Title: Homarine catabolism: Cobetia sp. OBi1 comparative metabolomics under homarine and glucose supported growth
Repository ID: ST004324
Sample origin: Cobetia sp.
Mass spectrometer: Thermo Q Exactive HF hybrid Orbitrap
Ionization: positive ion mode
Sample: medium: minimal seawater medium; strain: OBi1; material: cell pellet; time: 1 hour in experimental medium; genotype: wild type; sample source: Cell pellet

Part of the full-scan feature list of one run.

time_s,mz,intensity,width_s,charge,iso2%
5,84.056,9.9e4,3,-,-
5,226.053,9.2e4,5,-,-
5,236.073,7.3e4,5,-,-
5,108.045,6.5e4,4,-,-
5,73.040,6.4e4,18,-,-
5,103.051,6.2e4,4,-,-
5,128.118,5.6e4,4,-,-
5,391.284,5.2e4,9,-,-
5,126.055,5.1e4,6,-,-
5,77.039,4.0e4,4,-,-
5,154.050,3.1e4,5,-,-
5,175.054,2.7e4,6,-,-
5,143.107,1.8e4,18,-,-
6,172.145,7.0e4,4,-,-
6,142.159,6.7e4,3,-,-
6,101.108,6.4e4,5,-,-
6,82.066,5.7e4,4,-,-
6,91.042,5.3e4,4,-,-
6,162.076,5.2e4,3,-,-
6,68.050,4.9e4,5,-,-
7,117.066,9.6e4,6,-,-
7,136.022,9.2e4,6,-,-
7,62.982,5.2e4,5,-,-
7,95.019,3.3e4,12,-,-
7,126.092,2.3e4,5,-,-
7,108.058,1.5e4,86,-,-
8,164.921,9.8e4,3,-,-
8,143.082,8.9e4,5,-,-
8,142.939,8.0e4,5,-,-
8,383.400,7.9e4,22,-,-
8,189.091,6.1e4,4,-,-
8,128.071,5.1e4,6,-,-
8,168.069,5.0e4,5,-,-
8,124.076,4.1e4,5,-,-
8,142.086,3.8e4,9,-,-
8,268.155,3.7e4,17,-,-
8,153.102,3.0e4,5,-,-
8,139.087,2.9e4,6,-,-
8,152.071,2.7e4,5,-,-
8,144.102,2.2e4,6,-,-
9,257.153,5.8e4,13,-,-
9,108.081,5.1e4,52,-,-
9,382.130,3.0e4,9,-,-
9,196.108,2.9e4,16,-,-
9,408.146,2.9e4,8,-,-
9,136.076,2.6e4,48,-,-
9,358.234,1.8e4,16,-,-
9,153.091,1.4e4,7,-,-
9,156.138,1.4e4,7,-,-
9,211.108,1.4e4,8,-,-
10,520.356,6.9e4,9,1,-
10,363.088,3.4e4,6,-,-
10,95.069,3.2e4,25,-,-
10,198.124,9.8e3,71,-,-
12,708.512,3.6e4,130,-,-
12,358.201,2.7e4,40,-,-
12,537.166,1.0e4,61,-,-
12,297.192,9.0e3,15,-,-
13,107.046,2.2e4,72,-,-
13,492.405,7.7e3,5,-,-
14,403.026,1.8e4,35,-,-
14,286.213,1.6e4,118,-,-
14,207.018,1.6e4,18,-,-
14,364.233,1.0e4,59,-,-
14,182.191,9.2e3,79,-,-
14,461.273,9.1e3,21,-,-
14,181.015,8.2e3,43,-,-
15,428.276,1.6e4,29,-,-
15,149.117,1.3e4,62,-,-
15,178.986,1.2e4,18,-,-
15,139.075,7.8e3,13,-,-
16,388.212,1.2e4,43,-,-
16,193.002,9.7e3,34,-,-
18,130.065,2.8e4,39,-,-
18,80.027,1.2e4,63,-,-
18,136.112,1.2e4,76,-,-
18,394.353,7.8e3,7,-,-
19,123.081,1.5e4,21,-,-
19,304.248,1.3e4,25,-,-
22,438.379,1.0e4,77,-,-
23,256.059,9.7e3,13,-,-
24,318.028,2.0e4,69,-,-
26,384.146,1.3e4,66,-,-
26,123.080,1.2e4,8,-,-
27,135.077,6.5e4,162,-,-
27,536.166,1.8e4,90,-,-
27,359.054,7.9e3,28,-,-
29,134.097,2.5e4,20,-,-
29,179.064,2.4e4,46,-,-
29,304.176,8.8e3,9,-,-
29,112.062,1.0e5,18,-,-
29,158.027,9.0e4,13,-,-
29,141.000,6.4e4,16,-,-
29,96.056,4.6e4,15,-,-
29,148.112,2.2e4,14,-,-
29,120.056,2.2e4,19,-,-
29,106.066,2.1e4,20,-,-
29,339.088,1.8e4,67,-,-
29,272.143,1.6e4,10,-,-
29,220.170,1.4e4,15,-,-
29,158.097,1.3e4,31,-,-
29,150.128,1.3e4,6,-,-
29,318.300,1.1e4,74,-,-
29,73.065,1.1e4,75,-,-
29,147.102,8.6e3,22,-,-
29,103.132,8.1e3,6,-,-
29,72.045,7.9e3,52,-,-
30,178.123,2.8e4,152,-,-
33,164.136,9.4e3,71,-,-
33,86.080,8.8e3,13,-,-
34,218.154,9.2e3,14,-,-
34,234.918,8.2e3,14,-,-
35,90.111,1.2e4,71,-,-
35,180.102,1.0e4,11,-,-
35,336.326,9.6e3,66,-,-
35,394.353,8.2e3,21,-,-
35,226.211,8.1e3,75,-,-
36,186.185,1.1e4,51,-,-
36,243.207,1.1e4,78,-,-
36,126.055,8.1e3,17,-,-
36,139.095,8.1e3,29,-,-
37,432.035,9.6e3,20,-,-
38,218.212,9.1e3,39,-,-
39,279.019,1.2e4,85,-,-
39,226.180,9.0e3,54,-,-
40,400.888,1.4e4,51,-,-
41,130.123,7.7e3,22,-,-
43,147.080,8.6e3,75,-,-
43,318.191,8.0e3,41,-,-
43,183.102,7.9e3,6,-,-
45,319.055,9.0e3,49,-,-
46,123.081,1.6e4,17,-,-
46,368.098,1.1e4,42,-,-
46,190.957,9.3e3,55,-,-
46,168.123,8.3e3,32,-,-
47,216.067,8.6e3,53,-,-
49,86.080,7.8e3,10,-,-
51,123.081,1.6e4,16,-,-
52,188.128,7.9e3,43,-,-
53,199.049,1.1e4,68,-,-
53,475.298,9.4e3,80,-,-
53,180.102,8.6e3,29,-,-
54,198.149,9.3e3,70,-,-
55,399.109,1.6e4,82,-,-
55,135.048,9.3e3,75,-,-
55,362.217,8.9e3,71,-,-
55,166.059,8.4e3,58,-,-
55,394.353,7.8e3,32,-,-
57,82.053,1.9e4,72,-,-
61,218.212,8.1e3,22,-,-
63,312.041,8.6e3,44,-,-
68,250.051,2.5e4,70,-,-
69,313.996,4.4e4,66,-,-
69,335.978,2.2e4,66,-,-
69,188.958,1.0e4,33,-,-
69,256.059,7.8e3,34,-,-
72,396.395,1.2e4,77,-,-
72,360.181,1.0e4,86,-,-
72,337.047,8.1e3,31,-,-
73,272.970,5.0e4,68,-,-
73,288.944,1.3e4,65,-,-
73,193.095,1.1e4,70,-,-
73,187.144,8.6e3,51,-,-
73,304.285,7.7e3,40,-,-
74,261.121,2.7e4,56,-,-
77,112.062,7.7e4,21,-,-
77,120.056,1.9e4,19,-,-
77,294.952,1.7e4,68,-,-
77,423.183,1.1e4,51,-,-
77,234.918,8.5e3,44,-,-
78,96.056,3.4e4,19,-,-
78,106.066,1.8e4,18,-,-
78,272.143,8.2e3,17,-,-
81,338.056,5.1e4,89,-,-
81,383.114,3.3e4,89,-,-
81,212.074,2.3e4,12,-,-
81,123.081,1.8e4,22,-,-
81,769.499,1.6e4,10,-,-
81,150.113,9.2e3,89,-,-
81,130.123,7.8e3,22,-,-
82,747.517,2.5e4,8,-,-
82,743.482,1.6e4,4,-,-
82,140.011,1.6e4,32,-,-
82,783.515,1.2e4,6,-,-
82,797.530,1.2e4,4,-,-
83,575.504,8.5e4,7,1,-
83,735.517,6.5e4,6,1,-
83,589.519,5.9e4,8,1,-
83,706.535,5.3e4,11,1,-
83,678.507,5.1e4,9,1,-
83,603.535,4.5e4,7,1,-
83,760.554,2.8e4,8,-,-
83,591.534,2.7e4,7,-,-
83,750.528,2.5e4,6,1,-
83,761.529,2.1e4,5,1,-
83,775.548,2.0e4,6,1,-
83,786.573,1.7e4,5,-,-
83,67.042,1.2e4,11,-,-
83,168.123,8.3e3,24,-,-
84,806.591,9.7e4,7,1,-
84,721.504,3.2e4,6,1,-
84,60.058,2.2e4,13,-,-
84,231.251,1.1e4,34,-,-
84,243.055,8.4e3,43,-,-
85,520.355,7.1e4,12,1,-
85,357.278,4.5e4,6,-,-
85,770.534,3.3e4,8,1,-
85,383.269,2.5e4,7,-,-
85,577.519,2.2e4,10,-,-
85,662.476,2.0e4,7,-,-
85,241.059,1.9e4,83,-,-
85,370.963,1.7e4,22,-,-
85,193.134,1.6e4,44,-,-
85,286.117,1.5e4,14,-,-
85,288.253,1.4e4,151,-,-
85,774.572,1.3e4,5,-,-
85,370.274,1.2e4,5,-,-
85,297.192,1.1e4,36,-,-
85,227.077,1.0e4,8,-,-
85,399.972,9.8e3,54,-,-
85,174.185,8.8e3,30,-,-
86,688.492,5.8e4,8,1,-
86,742.502,4.7e4,8,1,-
86,702.507,4.3e4,10,1,-
86,664.492,3.7e4,29,-,-
86,758.569,3.1e4,9,1,-
86,312.229,2.7e4,15,-,-
86,784.550,2.6e4,8,-,-
86,309.243,2.2e4,9,-,-
86,189.135,1.6e4,13,-,-
86,466.176,1.5e4,11,-,-
86,676.492,1.1e4,6,-,-
86,226.180,1.0e4,17,-,-
86,772.585,9.6e3,6,-,-
86,101.060,7.9e3,49,-,-
87,144.077,9.7e4,302,-,-
87,744.516,3.4e4,9,1,-
88,695.359,3.3e4,7,1,-
88,637.306,2.7e4,5,-,-
88,554.176,2.6e4,5,-,-
88,121.029,2.2e4,7,-,-
88,478.353,1.8e4,7,-,-
88,628.195,1.6e4,5,-,-
88,702.213,1.5e4,5,-,-
88,493.327,1.2e4,30,-,-
88,480.158,1.1e4,6,-,-
88,660.460,1.1e4,5,-,-
89,449.338,7.6e4,7,1,-
89,190.050,6.2e4,9,-,-
89,858.526,5.8e4,10,1,-
89,464.374,2.6e4,8,1,-
89,123.080,2.1e4,10,-,-
89,325.237,2.0e4,10,-,-
89,461.363,1.8e4,4,-,-
89,505.400,1.6e4,5,-,-
89,279.159,1.1e4,11,-,-
89,332.186,9.4e3,80,-,-
89,344.316,8.1e3,5,-,-
89,180.102,7.9e3,7,-,-
89,228.123,7.8e3,21,-,-
90,870.526,7.4e4,9,1,19
90,596.465,4.4e4,13,1,-
90,288.217,2.2e4,6,-,-
90,568.434,2.2e4,10,-,-
90,506.421,2.0e4,6,-,-
90,795.628,1.8e4,13,-,-
90,316.285,1.8e4,11,-,-
90,351.243,1.7e4,4,-,-
90,197.081,1.5e4,9,-,-
90,358.295,1.5e4,7,-,-
90,520.437,1.4e4,6,-,-
90,665.495,1.2e4,28,-,-
90,466.229,1.1e4,6,-,-
90,384.359,9.1e3,52,-,-
90,151.087,9.0e3,22,-,-
90,307.227,8.1e3,4,-,-
90,244.191,7.8e3,8,-,-
91,744.593,4.1e4,10,1,-
91,772.624,2.7e4,11,1,-
91,680.481,2.4e4,75,1,-
91,370.295,2.1e4,11,-,-
91,330.264,1.9e4,12,-,-
91,169.086,1.9e4,8,-,-
91,293.191,1.5e4,10,-,-
91,494.260,1.1e4,7,-,-
91,336.326,1.0e4,22,-,-
91,228.232,8.3e3,23,-,-
91,218.154,8.2e3,10,-,-
92,488.301,1.4e4,9,-,-
92,243.183,1.3e4,14,-,-
92,348.202,1.3e4,11,-,-
92,107.086,1.1e4,44,-,-
92,356.243,1.1e4,4,-,-
92,135.081,9.2e3,13,-,-
92,346.223,8.9e3,21,-,-
93,853.682,3.6e4,12,1,-
93,119.086,2.7e4,12,-,-
93,408.223,2.4e4,7,-,-
93,281.139,1.3e4,6,-,-
93,796.633,1.3e4,13,-,-
94,304.176,2.9e4,9,-,-
94,272.186,2.3e4,7,-,-
94,332.280,1.7e4,7,-,-
94,380.192,1.4e4,5,-,-
94,368.098,9.1e3,15,-,-
94,174.185,9.1e3,7,-,-
94,318.228,8.3e3,6,-,-
95,300.217,6.4e4,6,1,-
95,445.234,2.9e4,13,1,-
95,362.217,8.7e3,10,-,-
96,404.207,6.9e4,13,1,-
96,387.180,4.0e4,12,1,-
96,255.159,2.8e4,7,-,-
96,269.211,1.6e4,8,-,-
96,462.275,1.5e4,9,-,-
96,105.070,1.5e4,22,-,-
96,154.050,1.1e4,153,-,-
96,99.100,9.4e3,16,-,-
96,332.207,8.4e3,10,-,-
96,316.321,8.0e3,10,-,-
96,90.111,7.8e3,9,-,-
97,129.066,8.5e3,15,-,-
97,68.050,8.4e3,7,-,-
97,147.081,7.7e3,7,-,-
98,163.075,2.0e4,20,-,-
98,316.212,1.6e4,19,-,-
98,239.149,8.9e3,8,-,-
98,320.207,8.0e3,7,-,-
99,123.081,2.2e4,16,-,-
99,272.143,8.9e3,12,-,-
100,101.060,1.1e4,29,-,-
101,360.202,1.7e4,8,-,-
101,192.138,1.5e4,13,-,-
101,329.153,1.3e4,7,-,-
101,172.170,1.0e4,7,-,-
101,284.186,9.1e3,7,-,-
102,158.154,3.4e4,15,-,-
102,274.202,1.8e4,11,-,-
102,239.128,1.3e4,12,-,-
102,207.159,1.3e4,7,-,-
102,191.164,1.2e4,10,-,-
102,280.176,9.4e3,5,-,-
103,113.060,2.2e4,12,-,-
103,119.086,1.6e4,12,-,-
103,400.244,7.7e3,7,-,-
104,217.107,1.9e4,10,-,-
104,262.165,1.2e4,18,-,-
104,121.101,1.1e4,47,-,-
104,183.138,9.6e3,5,-,-
104,139.018,9.0e3,19,-,-
104,169.122,8.7e3,13,-,-
105,251.185,8.0e4,8,1,-
105,180.160,5.0e4,21,-,-
105,294.155,3.7e4,6,-,-
105,245.186,1.7e4,10,-,-
105,149.060,1.5e4,8,-,-
105,318.191,1.2e4,37,-,-
105,234.134,9.8e3,7,-,-
105,94.046,9.5e3,37,-,-
105,211.133,9.4e3,14,-,-
105,209.154,9.0e3,14,-,-
105,564.359,8.2e3,5,-,-
107,220.133,1.8e4,8,-,-
107,442.462,1.3e4,24,-,-
107,136.112,1.2e4,36,-,-
107,171.138,9.9e3,42,-,-
107,188.128,9.3e3,14,-,-
107,154.123,9.2e3,38,-,-
107,423.183,9.0e3,13,-,-
107,100.040,7.8e3,43,-,-
108,260.186,2.7e4,8,-,-
108,302.244,2.2e4,7,-,-
108,290.196,1.2e4,35,-,-
108,305.244,1.2e4,4,-,-
108,123.117,1.1e4,35,-,-
108,243.207,1.0e4,43,-,-
108,364.233,9.0e3,38,-,-
108,195.138,8.9e3,17,-,-
108,126.128,8.9e3,39,-,-
108,117.066,8.6e3,33,-,-
108,352.233,8.4e3,18,-,-
109,180.102,4.4e4,8,-,-
109,198.185,2.0e4,8,-,-
109,149.117,1.7e4,12,-,-
109,246.170,1.4e4,36,-,-
109,183.102,1.3e4,22,-,-
109,73.065,1.1e4,29,-,-
109,171.085,9.6e3,4,-,-
109,294.191,9.4e3,12,-,-
109,164.107,8.6e3,42,-,-
109,113.046,8.5e3,37,-,-
110,157.170,3.3e4,112,-,-
110,476.307,3.1e4,12,-,-
110,120.081,2.7e4,10,-,-
110,111.081,1.8e4,87,-,-
110,520.333,1.5e4,12,-,-
110,189.102,1.1e4,8,-,-
110,130.123,9.8e3,11,-,-
110,155.107,9.6e3,22,-,-
110,172.133,8.2e3,25,-,-
